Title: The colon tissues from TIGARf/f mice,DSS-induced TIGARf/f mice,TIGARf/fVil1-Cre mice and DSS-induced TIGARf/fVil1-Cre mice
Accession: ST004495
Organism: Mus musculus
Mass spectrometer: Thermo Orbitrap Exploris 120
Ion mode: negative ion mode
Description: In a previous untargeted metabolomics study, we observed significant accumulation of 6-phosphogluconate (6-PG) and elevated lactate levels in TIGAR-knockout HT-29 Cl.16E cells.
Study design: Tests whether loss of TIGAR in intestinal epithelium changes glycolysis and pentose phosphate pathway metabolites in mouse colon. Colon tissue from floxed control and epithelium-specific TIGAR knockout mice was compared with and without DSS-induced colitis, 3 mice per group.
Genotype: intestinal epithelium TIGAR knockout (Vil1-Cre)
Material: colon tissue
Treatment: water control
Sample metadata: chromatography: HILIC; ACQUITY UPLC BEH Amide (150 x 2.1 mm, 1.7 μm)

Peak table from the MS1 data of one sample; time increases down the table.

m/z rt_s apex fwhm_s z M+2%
119.9470 243 3.1e5 4 - -
466.2940 243 1.4e5 2 1 -
466.3300 243 1.4e5 2 - -
476.2780 244 6.7e5 2 1 -
464.3144 244 3.0e5 3 1 -
598.3726 244 2.6e5 2 1 -
407.2798 245 1.8e5 3 1 -
833.5183 245 1.8e5 3 1 -
534.2815 245 1.3e5 2 1 -
586.3363 246 1.3e5 3 1 -
450.2624 246 4.6e5 2 1 -
939.6417 247 6.3e5 3 1 51
963.6859 247 5.3e5 3 1 17
438.2987 247 4.4e5 2 1 -
966.6598 247 4.0e5 3 1 19
119.9470 247 3.5e5 4 - -
117.0557 247 2.6e5 1 - -
369.2275 247 2.3e5 2 1 -
244.8971 247 1.7e5 15 - -
201.8478 248 5.2e5 35 - -
117.0558 248 5.8e5 2 1 -
120.0316 248 3.6e5 10 1 -
570.3413 248 3.4e5 2 1 -
71.0138 249 2.7e5 1 - -
167.0463 251 6.7e5 2 1 -
407.2799 252 6.3e5 2 1 5
467.3011 252 2.5e5 3 1 -
89.0244 252 2.2e5 4 - -
121.9441 252 1.7e5 23 - -
87.0087 253 7.1e5 2 - -
157.0367 253 9.5e5 2 1 -
119.9470 253 5.1e5 7 - -
114.0309 253 1.8e5 2 - -
97.0044 253 1.5e5 2 - -
116.9285 253 2.6e5 2 - -
99.0088 253 2.0e5 24 - -
87.0088 253 7.7e5 3 - -
213.0172 254 2.0e5 4 1 -
374.9917 255 3.5e5 36 - -
89.0244 256 4.7e5 4 - -
186.1136 256 1.4e5 2 - -
89.0244 257 7.7e5 3 1 -
245.9868 257 4.1e5 3 1 -
120.0316 257 3.7e5 4 - -
116.9286 257 2.6e5 4 - -
407.2800 258 1.6e5 2 1 -
120.0316 260 4.1e5 4 - -
274.0484 260 4.0e5 2 2 -
549.1038 260 7.6e5 2 1 8
87.0088 261 5.8e5 10 1 -
115.0401 261 1.7e5 3 - -
178.0180 261 1.4e5 3 - -
119.9470 262 4.5e5 5 - -
132.8679 262 8.4e5 37 - -
122.9758 262 5.7e5 3 - -
223.0824 262 5.3e5 2 1 -
163.0612 262 4.8e5 2 1 -
199.0379 262 2.9e5 2 - -
198.8534 262 1.6e5 35 - -
85.0044 263 1.0e6 2 - -
120.0316 263 3.9e5 3 - -
123.9021 263 2.3e5 3 - -
117.0557 264 3.7e5 1 - -
73.0295 264 2.0e5 8 - -
381.0087 265 2.0e5 35 1 -
116.9725 265 1.4e5 21 - -
116.9285 266 2.8e5 2 - -
120.0316 267 3.7e5 5 - -
305.0231 267 1.3e5 34 - -
169.8777 267 2.5e5 109 - -
124.9914 267 1.9e5 2 - -
89.0244 268 2.7e5 5 - -
87.0087 268 6.8e5 2 - -
119.9470 268 4.8e5 3 - -
246.0885 268 3.3e5 2 1 -
123.9021 268 3.0e5 4 - -
87.0088 269 6.2e5 3 - -
255.0259 270 1.1e6 2 1 -
106.9808 270 3.8e5 1 - -
79.9571 270 1.6e5 1 - -
190.8593 270 9.9e5 3 - -
144.8664 270 7.8e5 3 - -
192.8563 270 6.1e5 3 - -
146.8635 270 5.4e5 3 - -
89.0244 270 3.0e5 3 - -
249.9705 270 1.9e5 2 - -
259.8161 271 8.2e5 2 - -
223.8394 271 2.3e5 2 - -
256.8221 271 2.1e5 2 - -
258.8191 271 1.9e5 2 - -
247.8923 271 1.7e5 1 - -
177.9031 271 1.7e5 4 - -
245.8790 271 1.6e5 1 - -
253.8268 271 1.5e5 2 - -
265.8863 271 1.4e5 1 - -
155.8656 271 9.7e5 3 - -
218.8765 271 9.4e5 1 - -
326.9939 271 7.4e5 2 - -
220.8730 271 2.9e5 1 - -
154.8687 271 2.0e5 2 - -
186.8641 271 1.9e5 3 - -
83.0251 271 1.5e5 44 - -
135.8948 272 9.2e5 3 - -
193.8541 272 8.6e5 1 - -
143.8685 272 8.6e5 1 - -
161.0092 272 7.5e5 3 - -
92.9280 272 5.4e5 1 - -
175.8284 272 4.8e5 16 - -
145.8657 272 4.8e5 2 - -
132.9002 272 4.8e5 2 - -
79.9573 272 4.6e5 2 - -
137.8919 272 3.1e5 2 - -
269.8539 272 2.6e5 1 - -
268.8554 272 2.6e5 1 - -
267.8576 272 2.6e5 1 - -
193.8156 272 2.5e5 2 - -
147.8610 272 2.4e5 2 - -
178.8227 272 2.1e5 22 - -
270.8524 272 1.9e5 1 - -
314.9760 272 1.6e5 1 - -
94.9250 272 8.3e5 1 - -
89.0244 272 5.2e5 6 - -
119.9470 272 4.8e5 4 - -
299.9630 272 4.7e5 1 - -
120.0316 272 3.8e5 6 - -
160.9355 272 3.0e5 2 - -
236.9671 272 2.4e5 1 - -
296.0543 272 1.9e5 6 - -
106.9809 272 1.0e6 3 - -
225.9263 272 5.5e5 3 - -
186.9246 272 4.5e5 2 - -
198.8090 272 4.0e5 3 - -
268.8010 272 3.6e5 1 - -
80.9652 272 2.7e5 3 - -
261.9025 272 2.3e5 1 - -
210.8423 272 2.3e5 1 - -
151.0261 272 2.2e5 2 - -
272.9441 272 2.0e5 2 - -
153.0017 272 2.0e5 3 - -
245.9252 272 1.9e5 2 - -
232.9651 272 1.7e5 2 - -
88.0404 272 1.5e5 3 - -
263.8992 272 1.4e5 1 - -
292.0133 272 1.4e5 6 - -
141.9804 272 1.4e5 2 - -
208.8454 272 1.4e5 2 - -
161.8422 272 6.1e5 5 - -
180.8598 272 4.3e5 5 - -
262.7839 272 3.5e5 2 - -
178.8591 272 3.2e5 5 - -
177.8600 272 2.9e5 5 - -
270.7980 272 2.9e5 1 - -
266.8039 272 2.6e5 2 - -
264.7810 272 2.6e5 2 - -
260.7870 272 2.0e5 2 - -
194.9556 272 1.7e5 11 - -
179.8607 272 1.6e5 5 - -
247.9222 272 1.4e5 2 - -
116.9286 273 4.2e5 15 - -
198.9076 273 2.2e5 3 - -
148.8638 273 6.5e5 4 - -
194.9059 273 5.2e5 5 - -
96.9221 273 3.0e5 5 - -
153.0017 273 1.5e5 1 - -
122.9758 273 4.7e5 5 - -
170.9112 273 4.6e5 5 - -
281.0143 274 1.8e5 3 - -
312.9084 274 4.5e5 3 1 44
213.0171 274 4.0e5 3 - -
258.9210 274 3.0e5 3 - -
238.9128 274 1.6e5 5 - -
128.8922 274 7.7e5 4 1 -
275.9352 274 2.7e5 3 - -
241.0013 274 1.5e5 3 - -
276.9779 274 1.5e5 3 - -
278.9284 274 1.3e5 3 - -
180.0336 274 1.0e6 2 1 4
197.9579 274 3.9e5 3 - -
330.9190 274 3.0e5 3 1 49
276.9316 275 1.1e6 3 - -
216.9648 275 2.7e5 3 - -
277.9313 275 2.0e5 3 - -
158.8467 275 1.9e5 5 - -
199.9539 275 1.8e5 3 - -
232.9247 275 1.8e5 4 - -
99.9258 275 1.5e5 4 - -
215.0142 275 1.5e5 4 - -
70.9461 275 1.3e5 3 - -
137.9867 275 1.0e6 2 - -
130.8893 275 8.5e5 4 1 40
136.8631 275 4.9e5 6 - -
129.0194 275 3.6e5 5 - -
116.9178 275 2.1e5 4 - -
208.9347 275 1.8e5 3 - -
191.0197 275 1.6e5 3 - -
159.9054 276 8.2e5 2 - -
114.9205 276 6.0e5 5 - -
371.0469 276 1.5e5 1 - -
178.8433 276 1.5e5 5 - -
139.8970 276 6.9e5 4 - -
192.9586 276 6.0e5 11 - -
135.0317 276 5.6e5 1 - -
159.8452 276 5.6e5 5 - -
141.8949 276 3.9e5 4 - -
264.7811 276 3.7e5 1 - -
262.7840 276 3.6e5 1 - -
202.8032 276 2.7e5 1 - -
270.7980 276 2.6e5 1 - -
266.8041 276 2.3e5 1 - -
210.8424 276 2.1e5 1 - -
260.7871 276 2.0e5 1 - -
152.8836 276 1.5e5 1 - -
300.0395 276 1.4e5 2 - -
208.8452 276 1.4e5 1 - -
202.0788 276 1.1e6 4 1 -
191.8581 276 1.0e6 1 - -
186.9246 276 7.3e5 1 - -
175.8284 276 5.2e5 6 1 13
193.8542 276 5.0e5 1 - -
330.0691 276 4.7e5 1 - -
268.8009 276 4.3e5 1 - -
171.8887 276 3.8e5 6 - -
120.0316 276 3.8e5 4 - -
173.8856 276 3.1e5 2 - -
258.0554 276 3.0e5 1 - -
145.8658 276 2.7e5 1 - -
232.9650 276 2.0e5 1 - -
206.9746 276 2.0e5 1 - -
224.0678 276 1.7e5 1 - -
150.8867 276 1.4e5 2 - -
143.8685 276 4.4e5 1 - -
203.0871 276 3.5e5 2 - -
325.0321 276 3.4e5 2 - -
171.8307 276 3.0e5 2 - -
198.9077 276 2.6e5 2 - -
178.8227 276 2.1e5 7 - -
382.9900 276 1.7e5 1 - -
216.8804 277 1.0e6 1 - -
259.8162 277 1.0e6 2 - -
112.9856 277 9.6e5 7 - -
225.9267 277 8.2e5 1 - -
119.9470 277 5.9e5 5 - -
218.8765 277 5.7e5 1 - -
93.0207 277 2.4e5 14 - -
223.8395 277 2.3e5 2 - -
258.8191 277 2.2e5 1 - -
256.8220 277 2.1e5 2 - -
265.8864 277 1.8e5 2 - -
253.8267 277 1.5e5 2 - -
220.8731 277 1.5e5 2 - -
352.0505 277 1.3e5 1 - -
245.8948 277 7.5e5 2 - -
190.8593 277 6.9e5 4 - -
192.8563 277 4.4e5 5 - -
146.8634 277 3.7e5 4 - -
121.9441 277 2.2e5 7 - -
186.8641 277 1.9e5 3 - -
349.0762 277 1.8e5 2 - -
164.8358 277 1.8e5 4 - -
245.8789 277 1.6e5 2 - -
177.9029 277 1.3e5 7 - -
144.8664 277 6.0e5 4 - -
92.9280 277 3.0e5 6 - -
171.8851 278 2.5e5 3 - -
217.8782 278 2.2e5 3 - -
116.9725 278 1.4e5 3 - -
244.8972 278 1.4e5 3 - -
123.9021 279 2.2e5 9 - -
118.9926 279 2.2e5 7 - -
132.8679 279 8.7e5 5 - -
214.7832 279 2.3e5 6 - -
116.9725 280 1.8e5 3 - -
89.0244 280 3.5e5 8 - -
216.7806 280 2.1e5 5 - -
198.8534 280 1.7e5 5 - -
170.8429 280 1.4e5 3 - -
112.9229 281 6.1e5 1 - -
119.9470 281 5.0e5 7 - -
524.2994 281 3.0e5 2 1 -
245.0125 282 7.3e5 2 1 5
116.9725 282 2.3e5 14 - -
396.2176 282 2.2e5 59 - -
266.9944 282 1.3e5 2 - -
374.9917 282 2.6e5 25 - -
118.9926 282 2.2e5 11 - -
152.0023 283 5.9e5 3 - -
87.0088 283 5.4e5 11 - -
213.0172 283 3.7e5 3 1 34
129.0194 283 3.3e5 3 1 -
219.9775 283 2.9e5 24 - -
122.9758 283 2.4e5 3 - -
177.0405 283 2.0e5 2 - -
238.9482 283 1.6e5 2 - -
191.0197 283 1.4e5 3 - -
189.0669 283 7.7e5 2 1 -
160.0074 283 6.1e5 2 - -
244.9850 283 5.2e5 2 1 5
222.1347 283 3.7e5 2 - -
188.0829 283 2.9e5 2 1 -
300.0395 283 2.6e5 2 - -
211.9292 283 2.2e5 3 - -
99.0088 283 1.7e5 15 - -
243.1601 283 1.5e5 3 1 -
117.0192 283 1.4e5 3 - -
70.0298 284 2.3e5 3 - -
255.0259 284 2.5e5 1 1 -
162.8390 285 1.8e5 7 - -
190.8592 285 1.7e5 5 - -
153.8686 285 1.6e5 6 - -
243.8993 285 1.4e5 4 - -
144.8664 285 1.4e5 6 - -
169.8341 286 3.7e5 6 - -
134.8947 286 4.2e5 9 - -
163.8403 286 3.0e5 6 - -
167.8372 286 2.9e5 6 - -
120.0316 286 3.6e5 5 - -
160.8420 286 1.9e5 7 - -
201.8478 286 4.6e5 12 - -
165.8374 287 2.8e5 7 - -
136.8917 287 1.4e5 9 - -
175.8283 287 3.2e5 10 - -
173.8313 287 9.1e5 10 - -
112.9856 287 8.2e5 1 - -
178.8227 287 1.4e5 10 - -
112.9857 289 8.0e5 2 - -
93.0207 289 2.2e5 8 - -
123.9021 289 2.0e5 9 - -
214.7831 289 2.2e5 9 - -
119.9470 289 5.4e5 13 - -
216.7806 290 2.0e5 10 - -
120.0316 290 3.6e5 3 - -
112.9225 290 3.3e5 5 - -
220.9959 291 2.2e5 56 - -
218.9583 291 2.0e5 25 - -
202.0263 292 1.4e5 26 - -
93.0207 292 2.1e5 5 - -
296.0082 293 1.8e5 4 - -
463.0120 293 1.7e5 22 - -
87.0087 294 2.9e5 4 - -
213.0172 294 1.4e5 4 - -
112.9856 295 1.1e6 14 - -
87.0451 295 6.0e5 1 1 -
189.0670 295 5.9e5 4 1 -
87.0087 295 3.1e5 1 - -
188.0829 295 2.8e5 9 - -
118.9926 295 2.4e5 10 - -
299.0062 295 6.1e5 24 - -
120.0316 295 3.6e5 3 - -
123.9021 295 1.8e5 26 - -
87.0087 296 2.8e5 2 - -
381.0087 296 2.6e5 23 - -
158.9391 296 5.2e5 24 - -
116.9286 296 3.5e5 13 - -
242.0783 297 6.8e5 2 1 -
116.9725 297 2.1e5 5 - -
305.0231 297 2.4e5 20 - -
217.9605 297 1.4e5 25 - -
120.0316 298 3.6e5 4 - -
93.0207 298 2.1e5 3 - -
229.0694 298 1.4e5 2 - -
185.0431 298 6.7e5 2 - -
188.0177 298 3.3e5 2 - -
87.0087 298 2.4e5 3 - -
261.0293 298 2.2e5 2 - -
143.9915 299 3.1e5 20 - -
223.0200 300 2.3e5 20 - -
243.0622 300 3.1e5 2 - -
90.0277 301 8.0e5 1 - -
186.9146 301 4.1e5 5 - -
190.9099 301 1.6e5 5 - -
229.1446 301 1.5e5 5 - -
171.9470 301 1.1e6 5 - -
188.9115 301 3.2e5 5 - -
115.0207 301 5.1e5 1 - -
204.9652 301 2.1e5 5 - -
359.0266 302 2.6e5 3 - -
71.0139 302 6.6e5 3 - -
471.0405 302 1.6e5 3 - -
148.9801 302 1.5e5 5 - -
87.0088 302 1.0e6 4 - -
277.0242 302 9.3e5 3 1 -
91.0286 302 9.2e5 2 - -
217.0117 302 5.1e5 2 1 -
307.0347 302 4.6e5 2 - -
389.0372 302 3.2e5 2 - -
155.9520 302 3.1e5 4 - -
313.0517 302 2.9e5 2 - -
171.0150 302 2.6e5 5 - -
112.9225 302 2.4e5 22 - -
395.0543 302 2.0e5 3 - -
202.0788 303 1.1e6 8 1 -
225.9575 303 2.3e5 4 - -
241.9736 303 2.0e5 4 - -
174.9625 303 1.8e5 4 - -
261.0466 303 1.8e5 3 - -
249.9882 303 1.4e5 5 - -
114.0244 303 1.7e5 3 - -
91.0290 303 6.7e5 2 - -
146.9831 303 3.2e5 5 - -
199.9783 303 3.1e5 4 - -
